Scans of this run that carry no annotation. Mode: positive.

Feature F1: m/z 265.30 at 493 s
157.0999	100
145.0973	80
159.1139	78
171.1166	73
119.0838	71
145.1007	68
131.0816	65
105.0687	62
119.0868	56
143.0836	55
171.1129	52
131.0848	52
187.1122	52
183.1146	52
129.0691	51
175.1116	51
161.0980	47
185.1300	46
133.0967	45
155.0829	44
169.0971	43
173.0945	43

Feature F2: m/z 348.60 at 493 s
331.1531	100
345.1698	91
173.0963	85
329.1737	79
345.1646	79
157.0981	75
343.1515	74
345.1750	71
335.1502	71
119.0868	70
121.1006	69
135.0766	65
159.0802	64
333.1717	63
187.1083	63
109.0660	63
331.1454	62
107.0856	60
119.0838	56
143.0819	56
335.1425	56
185.0975	56

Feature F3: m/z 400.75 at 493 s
387.1822	100
389.1846	84
373.1685	67
391.1783	66
377.1628	65
385.1738	60
389.1624	59
377.2037	58
399.1790	58
387.1490	56
375.1752	54
389.1514	52
373.1577	52
375.1399	51
373.2065	48
393.1605	47
379.1693	47

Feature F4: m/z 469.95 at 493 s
443.1679	100
443.1974	86
449.1725	86
445.1857	83
445.2123	81
459.2036	80
441.1606	75
447.1605	74
461.2003	73
457.1873	73
447.2021	71
455.2084	70
459.1856	68
433.1800	67
449.2201	66
455.1635	65
457.2263	62
435.2042	61

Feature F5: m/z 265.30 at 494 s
105.0688	100
119.0823	92
157.0999	82
105.0659	72
145.1007	71
131.0848	65
119.0853	61
143.0836	60
169.0989	58
145.0973	57
171.1129	55
173.0964	53
133.1016	53
129.0691	50
155.0847	50
133.0983	49
135.0783	48
107.0857	47
171.1166	47
159.1157	45
183.1128	45
105.0716	45

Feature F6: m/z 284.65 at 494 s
124.0754	100
119.0853	85
154.1247	84
154.1212	79
180.1406	74
98.0570	64
187.1084	61
107.0842	60
185.0975	59
133.1000	56
107.0871	55
135.0783	52
173.0964	52
143.0836	51
187.1122	51
157.0981	51
98.0611	50
109.0602	50
159.0803	49
105.0702	49
183.1166	49
154.1282	49

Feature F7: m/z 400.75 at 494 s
390.3571	100
385.1657	70
387.1795	67
391.1757	63
373.1794	60
389.1958	60
389.1626	59
375.1753	53
373.1577	53
373.1361	47
377.1629	45
399.1399	44
375.1481	44
377.1983	43
375.1998	43
391.2090	41

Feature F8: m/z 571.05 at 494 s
516.2933	100
521.2781	90
543.1893	77
541.2509	73
513.1912	67
541.1987	65
539.2280	62
545.2526	62
515.2253	61
545.2165	61
485.3121	60
527.2341	60
529.2021	58
529.2312	56
557.2596	56
525.2471	55
531.2483	54
515.1807	54
511.1960	53
517.2059	52
555.2267	52
533.2401	51

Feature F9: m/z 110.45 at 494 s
58.0642	100
62.9275	29
59.0720	29
77.0371	15
91.0527	13
55.0535	10
65.0385	10
91.0554	10
65.0363	9
67.0532	9
79.0548	8
79.0511	8
51.0211	8
64.9276	8
105.0673	6
93.0419	5
93.0447	5
51.0251	4
81.0683	4
55.0171	4
103.0525	4
103.9537	4

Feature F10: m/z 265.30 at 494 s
157.0999	100
119.0838	79
145.0973	75
159.1122	74
131.0832	73
199.1101	68
105.0688	67
143.0820	65
129.0675	63
143.0853	61
169.0989	59
159.1157	59
173.0964	58
155.0830	55
171.1129	54
159.0803	54
173.0908	52
171.1184	51
119.0884	49
128.0583	49
123.0783	47
105.0644	46

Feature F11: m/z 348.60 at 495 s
119.0838	100
345.1699	85
123.0783	81
343.1490	80
187.1103	79
331.1506	75
107.0842	75
203.1095	75
331.1583	74
333.1718	73
343.1568	73
131.0832	71
173.0927	71
121.0990	69
159.1175	69
135.0783	67
335.1478	67
171.1148	66
183.1166	65
279.1373	65
341.1443	64
161.0963	64

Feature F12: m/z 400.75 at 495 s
390.3571	100
387.1685	64
387.1823	58
389.1902	55
389.1570	48
373.1713	47
399.1735	46
385.1602	44
391.1729	43
387.1436	40
399.1399	40
375.1862	39
375.1536	37
377.2010	35
377.1574	35
393.1606	35
377.1765	35

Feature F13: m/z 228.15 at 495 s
105.0688	100
91.0541	90
119.0838	88
131.0849	79
157.0982	75
129.0676	64
93.0691	64
128.0600	63
145.1008	59
79.0536	58
143.0854	55
107.0843	54
142.0746	52
133.1017	50
141.0674	47
117.0688	45
55.0536	44
128.0632	43
115.0529	42
121.0620	41
142.0797	40
159.1176	40

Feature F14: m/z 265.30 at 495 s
145.0991	100
157.1017	89
119.0854	87
105.0688	85
145.1025	81
173.0983	76
143.0804	75
105.0659	72
173.0928	69
133.0984	68
131.0817	63
171.1167	62
131.0865	61
187.1123	60
143.0854	54
147.0775	54
171.1130	53
175.1099	51
135.0800	51
105.0717	50
169.0990	49
107.0828	48

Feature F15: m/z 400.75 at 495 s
390.3545	100
389.1905	69
375.1783	59
387.1797	55
391.1815	55
389.1628	52
373.1661	50
377.1631	47
385.1548	46
387.1383	43
377.1876	40
373.1986	38
383.1848	37

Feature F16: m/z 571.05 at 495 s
539.2217	100
516.2936	99
513.2137	90
525.1830	88
541.2120	88
517.2350	81
557.2367	80
545.2561	80
516.3032	79
515.2255	77
515.2032	76
557.2003	76
513.2073	75
515.2128	75
529.2347	74
521.2751	74
521.2848	74
527.2214	74
513.1978	73
531.1871	73
529.1992	73
541.2316	72

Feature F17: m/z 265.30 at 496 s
105.0674	100
119.0823	99
145.0991	93
214.2150	78
143.0820	78
262.2399	78
131.0833	73
157.1035	71
157.0982	71
159.1140	71
169.1009	71
142.0746	68
171.1185	68
173.0965	68
155.0831	67
171.1149	67
173.0928	66
199.1122	63
161.0963	62
183.1167	60
143.0888	58
159.1176	58

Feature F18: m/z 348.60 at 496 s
345.1701	100
331.1584	87
345.1622	79
333.1746	78
119.0838	76
343.1544	73
343.1595	73
335.1788	71
173.0946	71
333.1643	71
135.0783	70
343.1465	70
345.1544	70
331.1534	69
345.1388	67
329.1714	67
173.0909	65
345.1257	65
187.1104	65
159.0786	64
201.1258	63
339.1174	63

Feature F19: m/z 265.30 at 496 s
157.0999	100
143.0836	93
105.0687	85
214.2169	82
262.2374	78
214.2128	77
171.1147	70
119.0853	69
145.0973	66
119.0807	65
183.1166	63
135.0799	61
201.1237	60
145.1007	60
135.0766	58
173.0945	58
133.0983	57
131.0816	57
159.1121	56
143.0870	56
159.1157	55
199.1081	51

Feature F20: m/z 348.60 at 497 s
107.0842	100
331.1582	90
331.1940	85
345.1620	82
105.0702	79
329.1737	77
343.1463	76
161.0927	75
345.1672	73
121.0666	73
199.1120	73
175.1135	72
333.1666	72
241.1229	71
341.1702	70
173.0927	70
271.1320	69
159.1157	69
157.0981	69
135.0766	69
145.0990	68
197.1302	66

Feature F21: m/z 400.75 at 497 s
373.1658	100
387.1767	99
389.1957	79
389.1570	78
399.1707	70
389.1819	68
375.1753	62
375.1916	59
377.1901	58
391.1673	58
385.1573	57
399.1426	57
385.1766	55
390.3681	50
377.1601	49

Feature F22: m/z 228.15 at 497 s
105.0673	100
55.0525	92
105.0702	87
91.0527	86
119.0822	83
131.0832	80
93.0690	61
93.0663	57
129.0691	57
81.0683	57
128.0599	57
79.0523	54
157.0981	53
107.0827	52
143.0820	50
145.1024	49
157.1016	48
95.0842	48
145.0990	47
142.0762	47
143.0853	46
115.0528	46

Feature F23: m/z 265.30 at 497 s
145.0990	100
119.0853	99
105.0702	96
157.1016	92
169.0989	92
262.2352	90
143.0836	88
131.0816	88
119.0822	88
157.0964	87
171.1147	84
105.0673	84
173.0927	80
159.1157	77
214.2149	77
107.0857	71
129.0675	69
107.0827	69
143.0870	65
185.0937	64
161.0927	63
214.2211	61

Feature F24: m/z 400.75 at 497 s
387.1739	100
389.1902	71
387.1435	70
373.1658	67
389.1570	66
399.1735	64
391.1756	60
375.1454	58
375.1698	58
377.1601	57
385.1739	55
390.3598	53
397.1622	52
377.1901	51
373.1930	50
385.2014	50

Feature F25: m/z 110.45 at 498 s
58.0642	100
59.0720	31
62.9287	30
91.0527	18
77.0359	17
77.0383	15
65.0374	13
79.0523	12
55.0525	12
67.0521	11
51.0221	8
93.0433	7
105.0673	7
64.9254	7
79.0573	5
105.0716	5
64.9276	5
53.0371	4
81.0683	4
55.0171	4
103.9551	4
105.0644	4

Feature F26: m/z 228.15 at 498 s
55.0535	100
105.0673	96
91.0540	85
119.0838	77
107.0828	72
131.0832	70
93.0690	67
79.0523	64
81.0683	64
69.0695	60
95.0842	57
119.0807	53
180.1727	52
83.0853	51
129.0691	51
145.0990	51
67.0521	49
117.0687	48
67.0544	48
121.0990	48
143.0836	47
142.0762	44

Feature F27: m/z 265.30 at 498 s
157.0999	100
131.0848	88
119.0823	76
143.0820	74
105.0688	73
107.0842	68
145.1007	68
173.0945	65
129.0691	64
105.0644	63
155.0830	63
121.0635	58
159.1122	56
133.0967	51
171.1166	51
142.0762	50
169.1008	50
262.2352	50
147.0825	47
187.1103	47
159.1175	46
143.0870	45

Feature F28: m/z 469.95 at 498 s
457.1905	100
441.2020	99
459.2008	94
443.1651	91
445.2124	90
447.1963	86
449.2142	85
461.1793	85
455.2115	80
459.1587	80
439.1786	79
457.2205	78
467.2071	73
453.1891	71
435.1633	70

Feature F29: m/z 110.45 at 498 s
58.0642	100
59.0709	29
59.0730	26
62.9275	24
77.0371	17
91.0527	12
65.0374	11
55.0535	11
51.0221	9
79.0536	8
51.0201	7
67.0532	7
77.0408	6
105.0659	5
64.9254	5
64.9276	5
93.0447	5
53.0371	5
93.0406	5
105.0702	4
103.0539	4
81.0696	3

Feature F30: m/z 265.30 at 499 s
129.0675	100
119.0823	99
171.1129	98
105.0688	95
171.1166	87
157.0999	82
135.0766	77
145.1024	77
131.0848	76
143.0820	67
159.1157	65
145.0973	65
187.1122	64
142.0779	63
133.0983	63
131.0800	62
119.0869	62
143.0853	58
159.0785	57
107.0842	57
161.0927	56
185.0918	56

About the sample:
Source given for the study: Water
Material: drinking water passive sampler extract
Method: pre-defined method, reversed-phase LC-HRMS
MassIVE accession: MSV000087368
